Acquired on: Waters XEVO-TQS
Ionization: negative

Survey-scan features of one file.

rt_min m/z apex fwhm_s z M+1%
5.20 227.815 3.0e6 22 - -
5.20 311.440 1.9e6 37 - -
5.20 215.584 1.8e6 55 - -
5.20 173.129 1.7e6 29 - -
5.20 147.962 1.7e6 18 - -
5.20 172.745 1.6e6 37 - -
5.20 277.248 1.5e6 20 - -
5.20 363.112 1.3e6 10 - -
5.20 148.026 1.2e6 53 - -
5.20 126.893 1.2e6 18 - -
5.20 134.706 9.6e5 14 - -
5.20 226.726 9.5e5 12 - -
5.23 215.648 1.7e6 24 - -
5.23 229.096 1.7e6 27 - -
5.23 232.938 1.5e6 18 - -
5.23 277.184 1.5e6 10 - -
5.23 125.997 1.4e6 24 - -
5.23 431.044 1.3e6 27 - -
5.27 228.007 3.5e6 39 - -
5.27 212.767 2.2e6 39 - -
5.27 119.913 1.9e6 27 - -
5.27 276.992 1.8e6 14 - -
5.27 283.011 1.6e6 14 - -
5.27 276.672 1.6e6 8 - -
5.27 216.097 1.5e6 12 - -
5.27 297.098 1.5e6 39 - -
5.27 319.124 1.1e6 18 - -
5.27 364.968 1.0e6 14 - -
5.30 318.996 2.5e6 8 - -
5.30 218.850 1.8e6 18 - -
5.30 318.804 1.8e6 14 - -
5.30 318.868 1.7e6 8 - -
5.30 126.637 1.5e6 24 - -
5.30 255.157 1.4e6 24 - -
5.30 283.331 1.1e6 14 - -
5.30 819.266 9.7e5 18 - -
5.34 212.575 2.3e6 39 - -
5.34 172.680 1.9e6 31 - -
5.34 126.061 1.5e6 16 - -
5.34 95.321 1.5e6 16 - -
